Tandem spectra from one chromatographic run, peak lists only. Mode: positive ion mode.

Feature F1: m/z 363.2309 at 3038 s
57.025 37
71.021 3
108.983 3
121.087 2
149.056 100
251.009 8
307.211 4

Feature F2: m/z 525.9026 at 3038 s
357.653 4
371.772 45
384.738 2
398.801 8
399.727 100
441.813 22
483.838 8

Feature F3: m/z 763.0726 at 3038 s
88.075 17
89.005 7
102.130 100
103.080 10
118.881 4
120.876 4
125.014 3
167.181 3
184.105 10
185.123 8
185.948 8
202.104 9
220.921 4
240.274 3
285.059 6
299.122 11
301.078 4
313.114 4
341.272 6
356.305 4
359.819 3
363.256 3
417.872 4
468.720 4
524.828 7
525.917 4
526.854 10
552.069 7
593.266 3
619.547 4
619.920 3
628.844 10
685.779 4
718.009 6
746.067 5
759.157 4

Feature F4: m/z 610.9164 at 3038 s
73.021 6
91.011 9
149.026 13
167.021 9
221.072 14
222.180 4
239.051 28
239.930 8
269.216 5
285.061 28
285.916 8
299.070 16
300.092 15
328.188 5
345.022 6
355.120 99
356.054 100
373.092 4
374.070 7
384.936 4
396.875 4
401.007 7
401.757 8
407.796 4
414.906 5
415.875 10
420.024 6
463.002 6
468.864 14
510.877 13
514.762 12
528.959 4
532.136 4
542.822 9
593.067 4
593.521 5

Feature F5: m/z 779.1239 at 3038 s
102.089 63
140.005 22
386.870 51
402.225 18
423.828 22
428.966 18
429.888 39
457.791 20
470.937 19
482.659 62
486.833 29
495.759 45
508.169 24
513.734 40
517.912 20
518.851 43
523.013 41
528.989 27
529.866 26
544.767 21
545.679 51
546.050 61
549.998 100
550.451 24
553.866 20
554.958 32
567.366 30
581.994 74
593.985 35
608.821 48
612.010 20
632.380 33
655.565 19
659.159 20
718.913 34
761.140 30

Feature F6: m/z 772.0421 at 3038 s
72.889 8
105.917 7
148.925 28
167.057 16
184.171 15
220.884 36
221.264 57
225.031 71
227.143 18
238.988 100
295.013 52
298.982 78
299.318 8
369.158 56
381.249 9
413.164 9
422.837 11
437.663 10
443.175 8
465.057 8
479.853 10
503.581 7
506.673 26
511.005 9
511.918 8
532.909 9
549.152 10
553.996 9
575.018 9
602.076 8
633.553 7
634.112 8
655.542 8
668.384 8
712.006 19
744.408 8

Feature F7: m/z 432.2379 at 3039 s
68.995 2
73.970 6
74.959 2
83.101 2
88.125 8
90.880 5
97.043 3
98.917 9
116.893 2
119.062 100
125.055 5
127.015 4
129.017 4
135.076 26
143.178 5
146.877 5
165.966 2
193.053 4
205.180 2
216.127 2
226.920 3
239.082 5
284.109 2
294.867 4
314.162 3
320.907 3
344.700 4
346.368 4
358.275 6
361.886 9
385.737 2
389.141 3
396.150 3
397.155 3

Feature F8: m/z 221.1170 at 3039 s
54.939 2
56.953 5
73.047 96
74.008 47
77.036 3
87.016 9
88.106 10
90.997 100
91.989 58
93.108 4
104.982 4
106.102 2
107.135 3
118.118 2
124.158 2
134.120 4
138.098 5
151.088 3
162.104 7
164.044 4
164.997 2
166.098 4
176.048 4
179.925 6
194.039 7
204.805 2

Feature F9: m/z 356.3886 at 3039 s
55.011 7
56.949 70
69.002 11
71.013 28
73.034 83
73.980 20
83.119 26
85.094 18
87.071 8
88.022 9
91.068 73
97.063 21
102.139 8
107.094 12
120.984 8
133.088 14
141.917 7
165.125 7
166.160 9
177.179 36
187.150 7
209.089 10
210.087 13
234.147 8
236.075 9
240.034 9
248.978 31
250.099 29
253.089 8
268.160 25
269.021 13
270.133 10
284.903 32
285.327 17
285.896 100
340.001 20

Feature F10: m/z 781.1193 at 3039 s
146.950 26
183.958 100
184.914 17
245.080 12
354.698 13
383.676 41
423.671 12
425.926 41
440.096 20
454.997 11
455.805 12
467.436 14
467.818 21
468.160 38
482.915 12
503.812 10
509.738 22
510.075 23
524.473 18
524.983 41
546.995 12
551.833 80
552.183 68
556.789 28
583.081 14
583.520 14
583.886 47
584.249 23
588.074 18
598.192 14
598.501 23
598.832 12
606.743 16
638.420 14
660.455 12
722.606 22

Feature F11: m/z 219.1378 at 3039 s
44.924 9
54.994 8
56.062 3
59.008 5
68.925 3
73.067 5
82.961 10
83.936 9
88.033 2
88.960 3
98.931 3
100.046 100
101.116 10
102.124 3
106.076 2
111.063 17
112.088 18
114.053 4
123.127 3
128.108 4
129.166 4
130.035 4
132.838 2
148.091 3
155.051 9
155.992 31
159.195 3
162.048 2
172.921 4
174.063 15
175.939 3
190.213 4
200.998 2

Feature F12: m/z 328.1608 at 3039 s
56.980 6
72.939 8
73.977 2
88.082 3
91.021 10
102.103 13
108.923 2
111.068 2
133.176 2
152.980 3
153.892 2
167.170 2
175.997 2
221.112 77
225.052 35
226.957 6
228.970 3
239.123 100
243.168 2
254.101 3
266.046 2

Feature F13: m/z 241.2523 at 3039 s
43.009 16
54.991 43
57.021 69
68.976 100
70.937 40
83.035 77
84.888 24
91.103 22
93.110 13
94.969 20
97.091 36
99.098 15
100.064 21
102.111 62
104.993 52
107.119 24
109.056 19
111.073 39
114.031 21
121.061 23
123.040 16
131.111 18
136.994 18
138.966 30
143.141 16
157.175 15
163.017 14
166.911 18
170.923 15
181.050 37
185.023 33
194.985 14
198.921 21
208.173 13
212.956 15
223.044 56

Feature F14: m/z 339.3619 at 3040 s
54.935 30
56.961 100
67.016 21
69.025 93
70.070 12
71.066 62
71.978 17
81.003 28
83.113 68
84.065 21
85.078 38
86.088 12
95.099 50
96.122 13
98.100 23
100.078 21
107.075 13
109.014 36
111.123 41
112.089 22
121.089 31
122.152 12
123.134 14
125.062 25
128.116 11
129.055 13
134.985 35
138.991 11
139.972 11
149.118 20
185.108 10
192.144 15
283.288 17
304.109 16
321.146 16
322.340 43

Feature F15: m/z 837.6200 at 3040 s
81.005 3
88.018 2
104.031 3
108.927 2
124.834 3
147.114 3
175.142 2
184.039 100
185.075 6
201.141 2
213.216 3
301.270 3
306.808 2
506.497 6
563.431 2
564.478 6
566.326 2
571.233 3
623.713 4
626.197 3
654.716 20
668.101 4
778.307 3
778.771 5
791.948 3

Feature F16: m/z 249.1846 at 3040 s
40.995 13
54.933 20
56.940 100
57.972 29
58.933 28
79.004 46
80.963 58
83.023 30
88.014 19
94.981 35
98.952 21
101.041 100
105.010 42
111.041 15
118.153 20
126.839 15
132.115 14
136.046 24
149.027 17
151.068 14
161.048 56
162.098 25
165.965 21
172.159 16
177.150 14
189.942 14
191.990 20
193.133 26
194.083 39
204.189 48
205.054 17
213.809 13
221.994 19
223.999 15
226.892 17
231.970 20

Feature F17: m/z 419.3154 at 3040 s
56.977 9
71.000 44
72.014 9
73.045 8
86.039 7
87.895 6
88.903 10
97.021 7
103.047 10
104.941 6
148.884 25
150.059 23
150.930 33
156.971 9
167.953 7
171.133 100
172.088 85
191.090 8
202.075 8
228.208 6
262.812 6
271.103 6
276.934 7
303.090 10
336.748 8
339.329 8
344.175 8
357.840 5
360.993 13
361.773 8
363.196 6
365.123 10
377.104 5
386.347 9
393.270 11
403.246 17

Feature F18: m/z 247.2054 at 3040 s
45.006 40
54.961 41
57.017 71
58.995 44
71.076 21
73.035 27
80.972 46
92.985 47
97.046 29
105.060 26
107.147 41
109.117 99
110.138 20
114.998 35
116.087 33
119.113 34
121.113 66
123.026 39
133.098 59
134.943 45
142.977 22
145.112 32
147.098 46
149.108 34
156.000 19
159.102 92
162.852 30
173.147 30
177.072 93
188.991 32
191.104 27
201.085 33
202.213 18
205.077 55
219.067 47
229.135 100

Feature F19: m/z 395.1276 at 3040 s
56.984 43
74.014 12
82.883 15
85.099 11
88.105 20
96.980 14
99.108 19
102.894 10
108.880 19
111.142 10
121.009 82
125.057 14
134.921 9
137.172 10
138.075 9
160.951 14
196.114 15
197.080 63
202.137 10
208.156 11
209.254 25
211.054 11
224.997 100
230.891 10
232.982 10
248.917 13
293.136 17
300.989 24
307.269 13
335.042 10
338.945 18
341.089 18
353.037 36
356.779 9
362.173 10
377.089 15

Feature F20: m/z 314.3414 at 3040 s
54.924 37
57.045 9
68.979 3
70.998 2
78.988 2
81.092 25
91.031 100
92.027 58
97.042 3
99.134 5
111.135 3
149.037 41
149.991 29
225.123 52
225.813 4
240.113 2

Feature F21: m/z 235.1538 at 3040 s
55.004 2
56.990 100
81.019 3
93.051 3
95.024 6
97.058 2
100.975 6
105.023 3
109.035 6
118.158 4
119.039 3
123.048 11
133.152 2
135.116 2
151.082 2
158.875 2
161.065 4
163.192 3
175.054 3
177.041 3
179.033 98
193.048 2
217.081 8
218.053 5
219.088 3

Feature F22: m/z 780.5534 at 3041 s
81.085 2
86.105 14
146.979 23
184.057 100
252.269 2
253.132 3
272.128 3
465.122 4
495.541 3
509.531 6
521.238 4
522.793 2
535.757 3
555.727 2
575.543 13
597.558 57
679.452 5
721.573 31
780.559 27

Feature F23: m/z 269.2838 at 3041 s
54.906 35
56.990 13
66.976 2
69.009 9
71.094 7
81.021 5
83.044 7
85.073 3
95.016 4
98.994 100
107.026 2
111.052 4
121.059 2
123.142 2
125.029 4
141.996 3
185.058 3
194.894 2
212.934 3
241.144 3

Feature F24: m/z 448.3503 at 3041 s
57.001 16
71.043 26
72.023 4
72.981 16
85.026 16
88.079 8
91.106 22
99.045 9
100.010 11
102.128 18
123.078 10
128.835 5
148.931 100
149.985 11
167.031 14
168.072 8
168.951 6
193.115 6
227.011 6
241.082 5
262.829 5
285.193 13
302.319 6
314.301 5
325.015 4
341.902 9
345.963 5
346.370 6
357.862 9
359.004 8
359.763 17
360.953 18
361.749 7
362.165 21
388.347 5
439.200 7

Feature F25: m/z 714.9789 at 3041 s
355.863 23
382.733 17
383.886 57
397.891 13
398.651 20
399.025 12
399.414 10
399.741 12
400.136 9
424.760 26
425.748 73
440.783 16
441.326 15
466.693 11
467.873 50
468.350 19
481.892 10
482.897 31
483.974 9
494.944 10
508.874 11
509.899 100
510.383 10
513.837 56
514.341 11
514.855 12
535.785 17
537.056 14
541.931 46
562.905 15
563.686 11
564.159 14
577.848 37
578.203 42
590.997 25
604.964 32

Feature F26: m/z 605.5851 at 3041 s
66.920 9
69.027 7
81.025 27
83.067 23
85.102 6
95.089 18
97.070 32
98.010 5
102.060 4
109.092 20
120.981 9
123.139 8
134.990 19
163.073 5
219.055 4
247.971 4
264.146 8
265.141 21
267.291 5
272.301 7
299.132 90
320.042 6
346.395 100
385.705 5
403.098 7
412.885 4
415.688 17
429.161 5
457.693 7
480.031 5
505.396 7
514.728 6
517.674 6
563.752 6
569.881 4
570.591 85

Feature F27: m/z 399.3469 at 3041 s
71.033 9
72.017 3
83.095 5
85.054 5
88.013 100
101.110 7
102.094 11
102.994 3
109.121 3
129.136 10
130.154 3
146.875 10
148.042 3
151.066 7
165.170 4
193.006 4
199.096 12
200.055 5
210.968 3
220.920 3
239.023 5
249.166 22
267.129 28
272.230 3
277.138 14
295.027 10
331.948 3
355.085 3
357.007 11
358.408 7
358.803 8
359.225 3
365.392 3
372.998 13
382.236 5
384.784 3

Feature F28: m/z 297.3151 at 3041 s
54.912 37
56.970 27
58.967 3
69.022 21
71.074 17
73.020 28
74.944 8
79.075 4
80.946 24
83.062 12
85.058 11
87.094 3
90.950 24
92.946 5
97.123 8
109.003 3
121.108 5
123.102 3
133.070 4
137.108 4
153.035 4
155.935 3
167.056 4
199.116 5
225.087 41
225.891 17
226.265 5
226.982 100
228.841 9
229.182 7
237.112 6
252.276 3
267.122 4
279.136 5
281.029 6
283.067 13

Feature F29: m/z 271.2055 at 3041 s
42.933 13
54.939 28
56.994 48
69.079 15
71.027 29
80.978 17
83.052 33
88.049 68
93.001 15
95.129 30
97.133 9
99.025 21
101.104 16
107.126 11
109.051 31
118.946 8
121.022 8
123.062 13
130.059 34
133.107 8
142.166 100
146.993 18
151.015 8
155.042 11
158.167 7
159.050 13
167.107 7
169.160 8
173.121 9
183.171 8
189.183 25
195.063 7
211.021 27
224.972 11
228.999 48
253.214 18

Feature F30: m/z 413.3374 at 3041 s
56.895 32
69.062 33
71.007 74
74.089 21
85.100 70
87.054 40
88.019 39
94.931 19
96.982 16
101.075 37
110.898 58
114.838 24
129.050 100
134.851 21
146.914 61
164.906 23
181.161 23
189.114 24
193.202 22
197.115 33
198.224 16
202.908 21
221.039 16
234.032 18
249.105 16
256.982 17
265.100 27
266.995 18
312.114 23
312.765 27
314.225 15
357.720 65
358.168 28
394.950 21
395.322 30
397.024 16

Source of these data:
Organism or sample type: Homo sapiens
Instrument: Orbitrap Eclipse
Sample: method: MS/MS in quadrupole linear ion trap; material: plasma (NIST SRM 1950 reference material)
Dataset: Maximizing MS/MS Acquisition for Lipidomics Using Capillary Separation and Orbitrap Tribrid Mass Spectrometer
